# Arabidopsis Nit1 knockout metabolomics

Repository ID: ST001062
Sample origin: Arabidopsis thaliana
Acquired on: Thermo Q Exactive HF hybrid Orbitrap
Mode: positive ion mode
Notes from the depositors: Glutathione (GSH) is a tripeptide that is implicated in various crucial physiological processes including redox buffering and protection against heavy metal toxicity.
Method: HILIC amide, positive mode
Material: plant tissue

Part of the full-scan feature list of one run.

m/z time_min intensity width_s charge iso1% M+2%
224.1511 2.91 9.9e5 3 - - -
130.0500 2.92 7.3e6 2 - - -
130.0863 2.92 4.3e6 1 - - -
86.0965 2.93 1.3e6 3 - - -
146.0635 2.94 5.6e6 9 - - -
598.2499 2.94 1.8e6 3 - - -
200.0920 2.94 1.7e6 3 - - -
191.1430 2.94 1.5e6 6 - - -
368.0837 2.94 1.4e6 9 1 13 -
568.2391 2.94 1.2e6 3 1 28 -
190.1076 2.94 1.2e6 2 - - -
289.0557 2.94 1.0e6 9 - - -
433.1902 2.94 9.7e5 9 - - -
179.0704 2.94 9.6e5 3 - - -
538.2288 2.94 5.3e6 5 1 25 -
194.1177 2.94 1.6e6 2 - - -
124.0871 2.94 1.5e6 4 - - -
299.0531 2.94 1.2e6 5 - - -
92.0370 2.94 1.0e6 3 - - -
175.0756 2.94 9.2e5 5 - - -
182.0814 2.94 8.8e5 3 - - -
158.0272 2.96 5.4e6 11 1 7 5
100.0759 2.97 7.2e6 2 - - -
198.1127 2.99 3.1e6 6 1 9 -
117.0734 2.99 2.5e6 2 - - -
195.0654 2.99 1.2e6 5 - - -
134.0999 2.99 8.9e5 3 - - -
100.0758 2.99 7.7e6 8 - - -
60.0811 3.00 8.2e6 1 - - -
95.0605 3.00 4.0e6 2 - - -
226.1521 3.01 1.3e6 6 - - -
151.0755 3.01 8.9e5 8 - - -
124.0870 3.02 2.3e6 13 - - -
446.2750 3.02 1.3e6 2 1 27 -
95.0856 3.03 6.4e6 6 1 8 -
135.1169 3.03 5.6e6 6 1 11 -
149.0962 3.03 4.7e6 6 1 11 -
161.1326 3.03 4.6e6 6 - - -
163.1118 3.03 4.5e6 6 - - -
141.0408 3.03 4.4e6 5 - - -
144.9823 3.03 4.4e6 10 - - -
189.1275 3.03 3.8e6 6 1 17 -
425.1575 3.03 3.2e6 5 1 23 8
123.0805 3.03 2.3e6 6 - - -
119.0856 3.03 1.9e6 6 - - -
432.2596 3.03 1.9e6 5 1 29 -
113.0598 3.03 1.7e6 6 - - -
179.1432 3.03 1.6e6 6 - - -
296.1706 3.03 1.6e6 11 - - -
204.1134 3.03 1.4e6 2 - - -
189.0396 3.03 1.2e6 10 - - -
143.0565 3.03 1.0e6 5 - - -
107.0856 3.03 9.1e5 6 - - -
97.0762 3.04 2.4e6 2 - - -
563.2968 3.04 1.2e6 2 - - -
563.2244 3.04 9.5e5 3 1 23 -
346.0772 3.05 3.7e6 12 - - -
100.1122 3.05 3.3e6 2 1 5 -
114.0551 3.05 1.4e6 6 - - -
192.0691 3.05 1.2e6 5 - - -
114.0915 3.05 1.0e6 3 - - -
180.1020 3.06 1.7e6 2 - - -
128.1071 3.06 1.7e6 2 - - -
105.0698 3.07 9.4e5 3 - - -
122.0965 3.07 9.6e5 9 - - -
148.1140 3.07 9.2e5 4 - - -
105.1041 3.08 3.8e6 3 - - -
105.4165 3.08 1.4e6 3 - - -
416.4232 3.08 9.5e5 3 - - -
416.4425 3.08 9.0e5 3 - - -
103.8152 3.09 1.9e6 2 - - -
104.3996 3.09 1.9e6 2 - - -
102.8212 3.09 1.4e6 3 - - -
105.4176 3.09 1.2e6 3 - - -
104.1111 3.10 6.4e6 3 - - -
108.1320 3.10 1.4e6 3 - - -
105.1131 3.10 1.3e6 3 - - -
102.8222 3.10 9.6e5 3 - - -
102.0915 3.10 9.4e5 5 - - -
381.1143 3.11 4.3e6 13 - - -
310.1499 3.11 1.9e6 10 1 15 -
192.1597 3.11 1.3e6 3 - - -
104.1133 3.11 1.4e6 3 - - -
180.0868 3.12 2.8e6 7 1 4 -
241.1435 3.13 2.8e6 5 1 12 -
102.1027 3.14 1.7e6 2 - - -
133.0795 3.14 1.6e6 2 - - -
105.1109 3.14 5.6e6 3 - - -
783.5732 3.14 1.7e6 17 1 61 -
118.0652 3.15 2.1e6 2 - - -
165.1275 3.15 1.5e6 7 1 8 -
506.2059 3.15 1.4e6 3 1 21 -
284.1131 3.15 1.0e6 5 - - -
104.0571 3.15 9.5e5 2 - - -
86.0965 3.15 1.7e6 1 - - -
506.2785 3.15 1.4e6 2 1 29 -
74.0965 3.15 1.2e6 5 - - -
473.1449 3.15 8.9e5 2 - - -
127.0390 3.16 1.2e6 7 - - -
144.1133 3.17 9.1e5 3 - - -
85.0285 3.18 1.8e6 6 - - -
268.2637 3.18 2.6e6 3 1 20 -
145.0496 3.18 1.4e6 13 - - -
175.0603 3.20 7.1e6 5 - - -
146.0635 3.20 6.2e6 10 - - -
88.0758 3.20 3.8e6 37 1 5 -
99.0918 3.20 1.9e6 3 - - -
223.1181 3.20 1.4e6 10 1 20 -
412.1210 3.21 6.7e6 4 1 13 5
242.0872 3.21 3.6e6 24 1 6 -
782.5693 3.21 3.3e6 17 - - -
139.9148 3.21 3.1e6 15 - - -
95.0856 3.21 2.9e6 2 - - -
240.1444 3.21 2.9e6 11 - - -
176.0378 3.21 2.5e6 14 - - -
119.0527 3.21 2.5e6 8 - - -
210.0973 3.21 2.0e6 5 1 10 -
373.1283 3.21 1.8e6 7 - - -
223.1332 3.21 1.7e6 9 - - -
163.0755 3.21 1.6e6 4 - - -
204.0869 3.21 1.3e6 6 - - -
193.0862 3.21 1.3e6 6 - - -
172.0605 3.21 1.2e6 6 - - -
240.8663 3.21 1.2e6 14 - - -
227.0663 3.21 1.2e6 4 - - -
351.1081 3.21 1.0e6 2 - - -
137.0598 3.21 9.9e5 4 - - -
131.0492 3.21 9.8e5 2 - - -
399.1261 3.21 9.6e5 4 - - -
316.1393 3.21 9.6e5 3 - - -
92.0370 3.21 9.6e5 2 - - -
198.0876 3.21 9.5e5 4 - - -
169.0609 3.21 9.2e5 16 - - -
88.5150 3.21 9.1e5 5 - - -
780.5540 3.22 3.7e6 19 1 49 -
130.0652 3.22 1.8e6 5 - - -
114.1027 3.23 1.0e6 3 - - -
83.0856 3.24 5.0e6 2 1 6 -
453.1727 3.24 4.6e6 3 1 19 8
486.3064 3.24 4.0e6 3 1 29 -
151.0424 3.24 2.8e6 1 - - -
133.0317 3.24 2.6e6 1 - - -
174.1027 3.24 2.5e6 3 1 11 -
263.1791 3.24 1.1e6 2 - - -
83.0605 3.25 3.4e6 2 - - -
319.2230 3.25 1.6e6 3 - - -
196.0971 3.25 1.3e6 3 - - -
104.1071 3.25 5.8e6 4 - - -
69.0449 3.26 2.9e6 2 - - -
286.2745 3.27 1.5e6 2 - - -
418.2075 3.27 2.3e6 8 1 19 -
69.0449 3.28 4.3e6 2 - - -
193.0497 3.30 6.3e6 7 1 16 -
202.1075 3.30 6.1e6 4 1 9 -
406.2440 3.30 4.2e6 8 1 21 -
126.0663 3.30 2.8e6 8 - - -
191.1431 3.30 2.3e6 8 - - -
184.0972 3.30 1.9e6 5 - - -
221.1159 3.30 1.8e6 5 - - -
227.1642 3.30 1.9e6 8 - - -
366.2124 3.30 1.0e6 8 1 13 -
200.0919 3.30 9.8e5 6 - - -
84.0445 3.31 1.8e6 48 - - -
171.1492 3.31 1.0e6 3 - - -
129.1023 3.32 4.8e6 11 1 8 -
90.0550 3.32 1.4e6 6 - - -
119.0493 3.35 2.8e6 11 - - -
220.1083 3.35 2.4e6 6 - - -
364.0877 3.35 7.7e6 7 1 16 -
175.0391 3.35 6.6e6 9 1 12 -
432.1868 3.35 5.8e6 11 1 27 4
386.1211 3.35 4.6e6 10 - - -
409.1109 3.35 4.4e6 9 1 16 -
147.0442 3.35 4.3e6 9 - - -
347.0612 3.35 3.0e6 7 1 13 -
758.5695 3.35 3.0e6 13 1 55 23
150.0585 3.35 2.0e6 5 - - -
778.5387 3.35 1.7e6 20 1 44 -
795.2320 3.35 1.7e6 5 1 30 -
97.0285 3.35 1.3e6 20 - - -
242.1027 3.35 1.1e6 6 - - -
86.0601 3.35 1.1e6 8 - - -
101.0367 3.35 9.8e5 8 - - -
203.1390 3.35 9.6e5 2 3 34 -
811.2061 3.35 9.3e5 6 1 61 -
139.0755 3.36 1.2e6 7 - - -
305.1499 3.36 1.1e6 18 - - -
91.0543 3.37 2.4e6 11 - - -
192.0420 3.37 1.2e6 11 - - -
225.0964 3.38 9.8e5 9 - - -
225.0928 3.40 1.3e6 4 - - -
189.1275 3.42 6.0e6 9 1 16 -
95.0856 3.42 4.3e6 9 1 8 -
135.1169 3.42 3.7e6 9 1 11 -
425.1574 3.42 3.7e6 8 1 20 -
104.0707 3.42 3.6e6 2 - - -
149.0962 3.42 3.0e6 10 1 12 -
163.1118 3.42 3.0e6 10 - - -
161.1326 3.42 2.7e6 8 - - -
118.0652 3.42 2.4e6 18 - - -
174.0762 3.42 2.1e6 12 - - -
432.2593 3.42 1.8e6 10 1 26 -
123.0805 3.42 1.4e6 9 - - -
490.1922 3.42 1.4e6 2 1 21 -
119.0856 3.42 1.2e6 11 1 9 -
179.1432 3.42 1.0e6 11 - - -
165.1276 3.42 1.0e6 8 - - -
123.1169 3.42 1.0e6 7 - - -
139.0503 3.43 6.3e6 7 - - -
192.0768 3.43 3.4e6 3 1 11 -
445.2547 3.43 3.3e6 9 1 23 -
756.5540 3.43 2.8e6 19 1 56 -
113.0598 3.43 1.2e6 5 - - -
147.1169 3.43 1.1e6 10 - - -
100.0758 3.44 7.6e6 5 - - -
282.1556 3.44 3.8e6 5 1 11 -
162.0762 3.46 1.2e6 7 - - -
175.1192 3.46 1.2e6 3 - - -
144.0656 3.46 9.3e5 8 - - -
353.1922 3.47 1.2e6 9 - - -
120.0445 3.48 2.7e6 4 - - -
300.1081 3.49 1.0e6 8 - - -
139.9148 3.51 4.2e6 7 - - -
378.1762 3.51 3.3e6 8 - - -
120.0445 3.51 3.1e6 5 1 10 -
381.1144 3.51 2.4e6 10 1 17 -
346.0772 3.51 1.9e6 10 - - -
94.0652 3.51 1.2e6 8 - - -
538.2288 3.52 2.5e6 7 1 29 -
241.1436 3.52 2.4e6 8 - - -
84.0445 3.52 1.9e6 10 - - -
223.1333 3.52 9.2e5 10 - - -
118.0652 3.54 3.2e6 5 - - -
84.0445 3.56 2.3e6 2 - - -
146.0635 3.56 7.4e6 17 - - -
340.0523 3.56 7.0e6 9 1 10 9
156.1133 3.56 6.0e6 5 1 8 -
139.9148 3.56 5.7e6 5 - - -
268.1393 3.56 3.3e6 13 1 9 -
240.8664 3.56 2.6e6 10 - - -
343.1180 3.56 2.0e6 7 - - -
220.0819 3.56 1.7e6 9 - - -
137.0599 3.56 1.4e6 9 - - -
92.0370 3.56 1.2e6 3 - - -
341.8181 3.56 1.2e6 9 - - -
144.0445 3.56 1.2e6 5 - - -
362.0640 3.56 1.1e6 5 1 20 -
84.0445 3.58 2.1e6 5 1 6 -
214.0803 3.59 9.1e5 10 - - -
118.0652 3.60 2.9e6 9 - - -
373.1285 3.61 2.0e6 7 - - -
147.0651 3.61 1.1e6 9 - - -
240.0869 3.62 7.1e6 2 1 11 -
130.0652 3.62 6.6e6 2 1 7 -
205.0498 3.62 6.2e6 4 1 12 -
571.4727 3.62 5.8e6 1 1 41 -
760.5131 3.62 4.8e6 1 1 47 -
184.0607 3.62 4.8e6 3 1 8 -
573.4886 3.62 4.0e6 1 1 39 -
228.1233 3.62 3.3e6 2 1 11 -
762.5279 3.62 3.3e6 1 - - -
135.1169 3.62 2.8e6 2 - - -
264.1268 3.62 2.7e6 1 - - -
254.1025 3.62 2.5e6 2 - - -
289.0557 3.62 2.5e6 14 - - -
575.5042 3.62 2.0e6 1 - - -
221.0593 3.62 1.8e6 1 - - -
227.1643 3.62 1.7e6 3 1 15 -
200.0920 3.62 1.5e6 6 - - -
195.1229 3.62 1.4e6 2 - - -
202.1261 3.62 1.4e6 51 1 20 16
98.0602 3.62 1.2e6 2 - - -
781.4429 3.62 1.2e6 1 - - -
193.0862 3.62 1.2e6 6 - - -
210.1572 3.62 1.2e6 3 - - -
549.4884 3.62 1.1e6 1 - - -
369.1910 3.62 9.4e5 14 1 20 -
187.0392 3.62 9.2e5 3 - - -
140.0343 3.62 9.0e5 2 - - -
783.4577 3.62 8.8e5 1 - - -
212.1033 3.63 3.0e6 6 1 8 -
228.0868 3.63 1.9e6 7 1 13 -
432.2596 3.63 1.3e6 3 - - -
154.0500 3.64 4.0e6 6 - - -
102.1279 3.64 1.3e6 1 - - -
61.0399 3.64 1.3e6 4 - - -
88.0758 3.66 4.1e6 4 - - -
146.0636 3.67 7.6e6 5 - - -
158.0272 3.67 3.6e6 3 - - -
130.1592 3.67 1.5e6 5 - - -
84.0446 3.68 1.6e6 6 - - -
427.1735 3.69 1.1e6 7 - - -
92.0370 3.69 9.7e5 6 - - -
88.0758 3.70 4.0e6 4 - - -
158.0272 3.71 4.7e6 3 - - -
146.0636 3.72 7.0e6 8 1 7 -
92.0370 3.72 1.0e6 2 - - -
282.0612 3.74 1.1e6 7 1 14 -
61.0399 3.74 1.3e6 7 - - -
252.1094 3.76 2.3e6 13 - - -
84.0445 3.77 1.4e6 2 - - -
158.0272 3.78 4.2e6 5 - - -
88.0758 3.78 3.9e6 6 - - -
233.0594 3.80 1.2e6 10 1 11 6
338.0640 3.81 2.0e6 10 1 14 9
399.1057 3.81 1.4e6 10 1 21 6
199.0967 3.81 1.3e6 19 - - -
146.0636 3.85 7.3e6 3 - - -
230.1026 3.85 1.6e6 7 1 12 -
187.0538 3.85 1.3e6 8 1 9 -
85.0649 3.85 1.0e6 6 - - -
282.0976 3.85 1.0e6 13 - - -
124.0395 3.87 7.8e6 3 1 7 -
158.0272 3.87 5.0e6 6 - - -
163.1330 3.87 2.3e6 129 - - -
425.1577 3.88 3.5e6 17 1 24 6
409.1838 3.88 1.3e6 21 1 21 -
353.1923 3.88 1.3e6 11 - - -
374.1215 3.88 1.1e6 10 1 22 -
361.1497 3.88 1.1e6 13 - - -
178.0357 3.88 1.1e6 40 - - -
88.0758 3.91 3.8e6 10 - - -
125.0711 3.92 9.0e5 62 - - -
282.1551 3.92 2.7e6 12 1 12 -
143.0817 3.92 1.5e6 34 - - -
85.0649 3.92 1.4e6 4 - - -
303.0845 3.93 1.8e6 11 1 12 -
130.1592 3.94 1.7e6 14 - - -
146.0636 3.98 6.8e6 4 - - -
130.1592 3.98 1.5e6 2 - - -
92.0370 3.98 1.2e6 2 - - -
146.0636 4.03 6.3e6 4 - - -
148.0605 4.03 2.6e6 7 - - -
362.0641 4.03 1.1e6 6 - - -
312.1656 4.03 1.0e6 17 1 14 -
425.1213 4.03 9.4e5 7 1 20 -
118.0653 4.04 2.2e6 21 - - -
131.0493 4.04 2.1e6 3 - - -
146.0635 4.06 6.8e6 2 - - -
162.0551 4.06 2.6e6 10 1 9 -
323.1639 4.06 1.2e6 12 - - -
88.0758 4.09 3.8e6 6 - - -
146.0635 4.11 6.5e6 2 - - -
130.1592 4.11 1.8e6 8 - - -
163.0755 4.12 5.8e6 12 - - -
427.1371 4.12 2.4e6 10 - - -
406.2078 4.12 2.4e6 26 1 18 4
116.0708 4.12 1.2e6 32 - - -
92.0370 4.12 1.0e6 9 - - -
411.1630 4.12 9.8e5 3 1 16 -
188.1283 4.13 2.9e6 61 1 11 -
335.1106 4.13 1.0e6 8 1 14 -
170.1177 4.14 6.1e6 51 1 9 -
146.0636 4.14 6.0e6 2 - - -
130.1592 4.14 1.9e6 3 - - -
135.1017 4.14 1.5e6 13 1 6 -
314.1813 4.18 8.1e6 13 1 14 -
146.0636 4.18 5.7e6 2 - - -
127.0391 4.18 1.7e6 9 - - -
225.0871 4.18 1.2e6 6 1 15 -
401.1213 4.19 2.3e6 12 1 17 6
146.0636 4.21 5.7e6 8 - - -
127.0391 4.21 2.1e6 6 - - -
327.0117 4.21 1.9e6 9 - - -
270.1187 4.21 1.2e6 9 1 11 -
306.1187 4.21 1.1e6 11 - - -
339.0846 4.21 9.5e5 5 1 17 -
147.0765 4.22 1.2e6 13 - - -
144.9823 4.24 6.0e6 42 - - -
207.1382 4.24 1.8e6 11 - - -
385.1474 4.24 1.3e6 11 1 17 -
230.9905 4.25 1.3e6 7 - - -
111.0554 4.25 1.1e6 23 - - -
380.1920 4.26 3.2e6 12 1 18 -
130.1592 4.26 2.1e6 8 - - -
131.0493 4.29 4.0e6 8 - - -
210.0612 4.29 2.2e6 7 1 8 -
782.5695 4.30 2.3e6 5 1 51 -
243.1230 4.30 1.8e6 4 1 14 -
503.3220 4.30 1.7e6 8 1 25 -
225.1123 4.30 1.6e6 5 1 17 -
316.0667 4.30 1.5e6 13 - - -
191.1028 4.30 1.5e6 6 - - -
261.1336 4.30 1.4e6 3 1 10 -
236.1130 4.30 1.0e6 6 1 8 -
299.0895 4.30 9.9e5 4 1 17 -
207.1018 4.30 9.5e5 5 - - -
144.9823 4.31 5.9e6 3 1 5 -
131.0493 4.33 6.7e6 4 1 9 -
780.5543 4.33 3.0e6 5 1 47 -
103.0544 4.33 2.4e6 7 1 8 -
180.0868 4.33 1.5e6 8 1 7 -
319.1291 4.33 1.3e6 6 1 21 -
118.0652 4.34 2.2e6 4 - - -
268.1394 4.35 6.7e6 7 1 10 2
146.0635 4.35 5.6e6 6 - - -
291.1740 4.35 3.7e6 6 1 13 5
127.0391 4.35 3.5e6 8 - - -
758.5698 4.35 3.0e6 4 1 44 17
365.1211 4.35 2.8e6 23 - - -
